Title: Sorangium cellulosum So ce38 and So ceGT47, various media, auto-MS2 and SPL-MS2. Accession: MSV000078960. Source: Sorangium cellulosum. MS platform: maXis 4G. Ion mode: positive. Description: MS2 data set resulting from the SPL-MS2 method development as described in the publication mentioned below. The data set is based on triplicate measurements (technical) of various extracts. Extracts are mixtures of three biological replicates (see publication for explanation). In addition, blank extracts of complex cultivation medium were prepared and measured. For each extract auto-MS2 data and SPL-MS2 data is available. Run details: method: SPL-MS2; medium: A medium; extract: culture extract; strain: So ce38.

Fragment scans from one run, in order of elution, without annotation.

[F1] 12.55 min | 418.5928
<moz>147.1171 148.1204 156.1022 173.1291 175.1486 187.1471 201.1633 203.1437 231.1724 233.1532 249.1826 271.2050 289.2159 290.2204 303.2301 304.2325</moz>
<ab>13.4 8.0 11.1 5.0 6.5 7.5 4.8 5.7 10.1 5.7 6.3 5.1 100.0 16.1 9.9 5.1</ab>

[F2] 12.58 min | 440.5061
<moz>289.2199 311.1973 312.2012</moz>
<ab>38.1 100.0 41.0</ab>

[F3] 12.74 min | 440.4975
<moz>289.2142 290.2191 311.1983 312.2010</moz>
<ab>46.7 24.4 100.0 25.9</ab>

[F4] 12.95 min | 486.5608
<moz>152.0664 175.1470 303.2323 357.2391 358.2425 372.2475</moz>
<ab>12.6 16.7 17.2 100.0 24.4 19.5</ab>

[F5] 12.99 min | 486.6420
<moz>303.2328 357.2397 358.2421 380.2390</moz>
<ab>10.4 100.0 17.5 12.4</ab>

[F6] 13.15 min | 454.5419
<moz>297.1822 325.2130 326.2162 432.3106 433.3125 434.3191</moz>
<ab>13.6 94.4 26.2 100.0 28.1 20.0</ab>

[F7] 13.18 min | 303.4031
<moz>175.1488</moz>
<ab>100.0</ab>

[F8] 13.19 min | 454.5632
<moz>152.0682 283.1665 284.1612 303.2317 325.2135 326.2161 341.1761 348.2151</moz>
<ab>11.1 8.9 12.1 10.8 100.0 25.3 29.0 13.0</ab>

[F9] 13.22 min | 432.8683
<moz>147.1176 156.1029 175.1485 303.2323 304.2352</moz>
<ab>4.6 4.8 13.4 100.0 19.5</ab>

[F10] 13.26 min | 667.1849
<moz>303.2311 341.1781 432.3099 433.3134 434.3134 451.2820 451.7840 454.2940 455.3008 470.2588 477.3719 599.3341</moz>
<ab>17.0 4.3 100.0 34.6 5.5 14.5 6.1 11.7 4.4 14.4 4.6 5.0</ab>

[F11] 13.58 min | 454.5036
<moz>284.1588 303.2302 325.2123 432.3097 433.3150</moz>
<ab>16.9 20.9 33.2 100.0 19.5</ab>

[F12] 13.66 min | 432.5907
<moz>147.1173 175.1485 303.2311 304.2350</moz>
<ab>4.8 16.9 100.0 19.6</ab>

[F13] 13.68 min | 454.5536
<moz>284.1653 297.1825 325.2136 326.2177</moz>
<ab>43.9 32.9 100.0 30.0</ab>

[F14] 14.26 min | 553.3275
<moz>416.2347 535.3176 536.3215 553.3279</moz>
<ab>5.5 9.0 7.2 100.0</ab>

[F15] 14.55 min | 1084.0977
<moz>491.3265 509.3337 535.3159 553.3278 554.3315 555.3344</moz>
<ab>10.1 4.9 4.8 100.0 37.5 10.3</ab>

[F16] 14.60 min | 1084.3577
<moz>491.3270 492.3298 509.3370 535.3174 553.3280 554.3312 555.3337</moz>
<ab>13.4 6.0 4.8 8.7 100.0 42.8 9.1</ab>

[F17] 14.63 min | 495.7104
<moz>183.1167 195.1158 207.1173 209.1317 219.1157 221.1322 225.1630 233.1325 235.1474 245.1325 247.1480 249.1627 259.1477 261.1633 273.1638 287.1804 295.1682 301.1943 307.1685 381.2564 382.2639 387.2304</moz>
<ab>45.5 48.5 56.6 62.6 44.6 55.7 79.7 52.4 100.0 63.5 83.0 53.0 74.6 71.0 51.8 45.2 48.8 58.1 55.1 48.2 44.9 44.0</ab>

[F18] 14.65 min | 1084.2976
<moz>491.3280 492.3301 535.3168 553.3284 554.3305 555.3331</moz>
<ab>10.9 6.6 7.0 100.0 43.4 7.7</ab>

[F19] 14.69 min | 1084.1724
<moz>491.3250 492.3314 509.3371 535.3141 553.3271 554.3309 555.3311</moz>
<ab>12.5 5.1 4.6 5.1 100.0 38.9 8.9</ab>

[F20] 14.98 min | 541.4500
<moz>337.2614 541.4503</moz>
<ab>4.4 100.0</ab>

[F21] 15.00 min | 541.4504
<moz>541.4494</moz>
<ab>100.0</ab>

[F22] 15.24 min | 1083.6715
<moz>491.3264 492.3302 535.3185 553.3269 554.3312 555.3350 1073.6412</moz>
<ab>11.2 5.1 7.6 100.0 37.2 8.6 4.3</ab>

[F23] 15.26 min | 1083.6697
<moz>491.3265 492.3295 510.3403 535.3181 536.3224 551.3144 553.3279 554.3297 555.3358 713.5163 727.5344</moz>
<ab>10.6 4.2 5.1 6.7 5.3 7.9 100.0 51.6 14.4 4.0 4.7</ab>

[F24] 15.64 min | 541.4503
<moz>541.4503</moz>
<ab>100.0</ab>

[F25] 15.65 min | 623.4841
<moz>523.3964 537.4100 580.4706 623.4832</moz>
<ab>3.8 4.1 4.6 100.0</ab>

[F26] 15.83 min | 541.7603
<moz>200.1292 337.2632 338.2665 349.2596</moz>
<ab>10.6 100.0 28.6 11.1</ab>

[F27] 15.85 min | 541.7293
<moz>200.1316 205.1947 281.2019 336.2524 337.2634 338.2665</moz>
<ab>11.5 5.6 5.5 5.1 100.0 25.7</ab>

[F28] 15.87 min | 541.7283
<moz>200.1309 205.1945 337.2636 338.2654</moz>
<ab>10.5 5.3 100.0 25.2</ab>

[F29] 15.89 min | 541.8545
<moz>200.1310 201.1347 205.1947 313.2734 331.2859 337.2636 338.2664</moz>
<ab>11.4 6.2 4.6 5.8 5.0 100.0 28.7</ab>

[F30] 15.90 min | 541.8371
<moz>199.1225 200.1314 337.2633 338.2662 339.2698</moz>
<ab>4.5 9.4 100.0 23.1 4.9</ab>

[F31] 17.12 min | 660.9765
<moz>173.0184 180.0419 221.2293 261.2590 263.2715 264.2803 279.2676 280.2670 281.2822 297.2787 377.2449 395.2545 396.2559 519.5140 521.4942 617.4880 618.4914 619.4934 650.5065</moz>
<ab>5.6 6.6 5.1 9.1 12.4 4.4 35.8 4.7 11.5 10.6 4.6 33.1 6.9 7.9 8.0 100.0 33.6 10.5 6.6</ab>

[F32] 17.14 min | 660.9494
<moz>173.0234 180.0422 221.2270 223.2053 239.2371 261.2589 262.2621 263.2706 279.2676 297.2773 395.2547 396.2576 519.5142 521.4935 617.4885 618.4927 619.4969 636.5307 650.5117 651.5101</moz>
<ab>9.1 6.8 5.9 5.6 5.2 10.2 8.0 9.7 54.2 12.4 30.5 6.3 5.3 10.9 100.0 64.3 11.6 7.1 10.7 6.3</ab>

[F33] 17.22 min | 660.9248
<moz>173.0215 179.1792 223.2432 235.2423 261.2576 263.2744 279.2693 280.2711 281.2837 297.2787 298.2778 395.2543 519.5120 521.4945 522.4988 617.4888 618.4948 619.4951 634.5206 636.5333 650.5186 651.5178</moz>
<ab>9.3 5.6 5.6 5.5 7.8 8.3 40.5 8.6 6.5 14.6 7.1 28.8 9.9 8.2 6.5 100.0 41.3 8.6 5.6 7.3 7.1 5.7</ab>

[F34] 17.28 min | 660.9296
<moz>173.0212 180.0416 253.2528 261.2577 263.2738 264.2773 279.2678 281.2837 297.2799 298.2814 377.2436 395.2551 396.2565 519.5074 521.4882 615.4755 617.4881 618.4921 619.4963 636.5209 650.5090</moz>
<ab>6.2 4.8 4.5 10.9 12.2 4.8 29.1 11.7 7.0 8.1 5.3 26.5 10.8 5.4 9.3 4.4 100.0 42.2 11.5 4.9 6.4</ab>

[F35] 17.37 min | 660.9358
<moz>165.1652 167.1803 173.0211 179.1803 221.2288 223.2406 235.2440 262.2610 263.2721 279.2675 280.2726 297.2808 299.2930 377.2435 395.2551 396.2609 519.5109 617.4901 618.4905 619.4963 636.5330 650.5110</moz>
<ab>10.4 7.6 8.7 6.2 10.0 8.2 9.8 6.5 13.4 43.7 10.5 9.3 8.1 6.2 34.4 9.3 8.8 100.0 40.4 15.7 6.5 11.2</ab>

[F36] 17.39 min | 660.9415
<moz>173.0212 221.2260 253.2533 261.2569 263.2720 264.2807 279.2674 280.2754 281.2864 297.2787 341.3049 359.3149 377.2439 395.2554 396.2567 519.5129 521.4915 617.4892 618.4914 619.4969 650.5071 658.4963</moz>
<ab>9.6 8.6 9.9 20.7 12.5 7.6 42.1 8.2 8.6 7.8 8.8 8.3 8.3 38.7 16.9 14.0 9.8 100.0 56.9 13.8 10.2 7.3</ab>

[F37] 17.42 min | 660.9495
<moz>173.0208 180.0403 221.2248 235.2422 261.2569 263.2740 279.2672 280.2694 281.2823 297.2797 301.1411 341.3047 377.2448 381.2968 395.2547 521.4940 566.4316 617.4888 618.4922 619.4971 620.4968 650.5077</moz>
<ab>7.0 7.3 6.8 10.0 16.2 11.7 33.1 9.2 15.3 11.1 9.3 9.5 6.6 6.2 61.0 8.4 8.3 100.0 38.3 14.9 7.6 8.9</ab>

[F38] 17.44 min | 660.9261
<moz>193.1949 207.2104 253.2531 261.2579 263.2723 279.2682 280.2702 281.2841 297.2782 341.3065 359.3127 377.2464 381.2934 395.2552 396.2563 519.5156 521.4890 566.4248 617.4891 618.4922 619.4937 650.5142</moz>
<ab>4.8 5.6 6.4 8.9 9.3 39.4 8.2 7.3 14.9 6.1 7.2 4.9 5.5 37.7 7.8 5.4 5.2 5.5 100.0 32.3 12.0 9.7</ab>

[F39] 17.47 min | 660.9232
<moz>209.1892 223.2407 253.2563 261.2570 263.2723 264.2773 279.2673 280.2725 281.2823 297.2755 369.2377 377.2442 395.2553 396.2596 521.4911 617.4887 618.4919 619.4933 650.5078</moz>
<ab>6.0 10.5 5.8 13.6 7.9 5.4 31.3 6.1 14.6 7.5 8.9 6.2 31.8 7.7 8.7 100.0 48.6 7.0 6.7</ab>

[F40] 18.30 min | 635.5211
<moz>269.2833 270.2859 285.2769 383.2565 593.4882 594.4890 613.5405 622.5197 623.5168 635.5217</moz>
<ab>13.5 4.7 3.5 4.5 9.5 4.2 3.1 6.0 3.7 100.0</ab>

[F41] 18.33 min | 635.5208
<moz>269.2829 270.2845 285.2791 365.2464 383.2522 593.4913 594.4875 595.4978 635.5205</moz>
<ab>28.2 4.7 11.9 5.1 4.9 16.7 6.4 7.3 100.0</ab>

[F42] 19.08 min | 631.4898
<moz>337.2737 495.4773 499.5057 599.5050 622.5165 623.5204 631.4897</moz>
<ab>6.2 3.9 3.6 6.2 4.9 5.5 100.0</ab>

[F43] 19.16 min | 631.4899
<moz>263.2382 337.2726 338.2781 579.4750 599.5011 600.5007 631.4890</moz>
<ab>4.0 14.2 5.5 3.7 12.1 4.5 100.0</ab>

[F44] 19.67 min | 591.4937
<moz>305.3048 591.4937</moz>
<ab>6.6 100.0</ab>

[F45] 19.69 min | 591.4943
<moz>589.5118 591.4938</moz>
<ab>4.6 100.0</ab>

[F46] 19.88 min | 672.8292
<moz>227.1284 278.2479 279.2675 395.2545 531.4752 532.4788 533.4801 613.4796 636.5309 637.5327 659.5103</moz>
<ab>7.9 7.4 11.2 5.5 100.0 39.7 7.1 7.8 26.5 11.4 5.1</ab>

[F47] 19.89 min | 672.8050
<moz>279.2666 438.2942 531.4760 532.4789 533.4827 622.5129 636.5342 637.5320</moz>
<ab>5.7 5.3 100.0 41.1 11.4 5.9 16.3 14.4</ab>

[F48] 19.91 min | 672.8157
<moz>531.4749 532.4763 533.4839 636.5281 637.5319</moz>
<ab>100.0 39.5 8.6 29.7 10.1</ab>
